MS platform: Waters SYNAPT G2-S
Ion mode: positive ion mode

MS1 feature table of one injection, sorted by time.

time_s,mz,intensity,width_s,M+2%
797,380.898,4.5e2,40,-
801,271.166,3.4e3,12,-
801,148.087,2.3e3,92,-
801,100.113,2.1e3,16,-
801,371.162,1.2e3,20,-
804,101.965,1.7e3,12,-
804,110.009,1.2e3,25,-
804,445.163,6.8e2,37,-
804,206.886,5.8e2,20,-
809,156.890,3.0e3,13,-
809,108.962,2.5e3,16,-
809,197.917,1.7e3,13,-
809,133.064,1.3e3,20,-
809,122.964,1.3e3,21,-
809,225.912,1.0e3,13,-
809,154.966,7.5e2,13,-
809,113.941,7.3e2,13,-
809,110.977,5.0e2,16,-
813,242.893,3.5e2,24,-
813,127.957,3.1e2,16,-
817,114.964,6.8e2,39,-
817,160.965,5.5e2,28,-
817,139.964,4.4e2,51,-
817,127.980,4.1e2,47,-
817,315.841,2.6e2,36,-
821,192.922,1.2e3,55,-
821,111.969,1.1e3,49,-
821,201.956,7.5e2,83,-
821,272.882,5.5e2,36,-
821,100.933,4.8e2,31,-
821,297.835,3.2e2,59,-
821,214.385,3.0e2,41,-
821,179.993,2.6e2,20,-
825,219.897,8.4e2,59,-
825,131.966,6.9e2,20,-
825,138.963,6.6e2,23,-
825,193.931,6.3e2,75,-
825,228.888,4.8e2,24,-
825,131.975,3.7e2,15,-
825,295.837,3.6e2,24,-
825,176.935,3.6e2,39,-
825,325.870,3.5e2,24,-
825,202.895,2.6e2,52,-
825,162.938,2.2e2,67,-
829,142.967,2.3e3,47,-
829,172.977,1.7e3,55,-
829,131.951,1.4e3,47,-
829,218.867,9.8e2,39,-
829,258.887,6.4e2,28,-
829,217.860,5.6e2,44,-
829,138.959,4.2e2,55,-
829,196.410,4.1e2,31,-
829,240.392,3.5e2,52,-
829,124.976,3.4e2,28,-
829,185.893,3.4e2,32,-
829,309.857,3.3e2,28,-
829,155.962,3.3e2,44,-
829,347.818,3.2e2,28,-
829,242.380,3.1e2,15,-
829,343.809,2.8e2,20,-
829,358.842,2.2e2,52,-
829,312.841,2.1e2,28,-
829,175.898,1.7e2,28,-
832,117.935,2.9e3,51,-
832,262.857,1.6e3,36,-
832,276.882,1.1e3,23,-
832,411.755,1.1e3,47,-
832,303.883,7.6e2,47,-
832,392.814,6.1e2,55,-
832,348.886,5.8e2,39,-
832,396.790,5.2e2,62,-
832,128.972,4.4e2,47,-
832,217.859,4.4e2,44,-
832,136.463,4.0e2,24,-
832,151.945,3.8e2,28,-
832,339.833,3.8e2,36,-
832,187.406,3.8e2,28,-
832,453.787,3.6e2,20,-
832,267.369,3.3e2,23,-
832,311.837,3.2e2,39,-
832,171.420,3.2e2,15,-
832,229.885,3.1e2,28,-
832,278.343,2.9e2,23,-
832,210.408,2.9e2,44,-
832,277.868,2.4e2,62,-
832,239.876,2.1e2,36,-
832,339.897,2.0e2,24,-
837,158.962,2.9e3,51,-
837,114.972,2.8e3,52,-
837,188.938,1.1e3,51,-
837,234.863,1.0e3,47,-
837,263.870,5.1e2,52,-
837,145.930,4.8e2,55,-
837,246.861,4.2e2,52,-
837,197.901,3.0e2,47,-
837,205.413,2.6e2,47,-
837,251.911,2.5e2,36,-
837,140.971,1.9e2,41,-
837,461.740,1.8e2,20,-
837,226.391,1.8e2,32,-
837,132.905,1.8e2,31,-
840,172.862,7.0e2,55,-
840,135.993,6.7e2,47,-
840,197.911,6.3e2,63,-
840,173.930,5.4e2,75,-
840,206.949,4.2e2,52,-
840,280.866,3.6e2,20,-
840,414.274,3.2e2,28,-
840,425.783,3.2e2,39,-
840,221.162,3.0e2,36,-
840,267.874,3.0e2,39,-
840,234.943,2.9e2,78,-
840,379.782,2.2e2,39,-
840,261.908,2.2e2,31,-
840,297.842,1.7e2,39,-
845,251.901,8.5e2,43,-
845,197.907,6.2e2,31,-
845,169.933,4.6e2,78,-
845,288.915,3.8e2,39,-
845,210.929,3.6e2,32,-
845,453.780,3.5e2,44,-
845,412.759,2.4e2,36,-
845,172.923,2.2e2,40,-
845,317.855,2.2e2,39,-
845,471.789,2.1e2,28,-
845,386.833,1.9e2,59,-
845,231.913,1.7e2,40,-
845,394.791,1.4e2,47,-
848,219.931,7.3e2,28,-
848,251.906,5.4e2,47,-
848,210.945,4.0e2,52,-
848,310.937,3.6e2,59,-
848,193.946,3.4e2,51,-
848,261.920,3.1e2,47,-
848,260.861,2.2e2,31,-
848,145.978,2.2e2,39,-
848,289.914,2.2e2,62,-
848,235.940,2.0e2,23,-
848,426.790,1.9e2,32,-
848,323.832,1.8e2,28,-
853,326.866,3.6e2,55,-
853,128.951,3.2e2,16,-
853,255.945,3.2e2,28,-
853,157.963,2.6e2,32,-
853,269.970,2.2e2,39,-
857,153.919,4.8e2,40,-
857,258.885,4.4e2,32,-
857,218.913,1.7e2,52,-
860,247.891,1.2e3,55,-
860,246.894,9.4e2,44,-
860,276.885,8.7e2,20,-
860,192.930,8.5e2,51,-
860,194.938,3.2e2,63,-
860,327.860,2.4e2,40,-
865,288.920,6.0e2,31,-
865,220.925,2.6e2,44,-
865,387.834,1.9e2,28,-
868,136.923,1.7e2,16,-
868,269.877,1.7e2,23,-
873,343.809,2.7e2,31,-
873,118.922,2.3e2,31,-
876,303.076,3.2e2,31,-
876,196.887,1.3e2,20,-
881,197.928,2.5e2,31,-
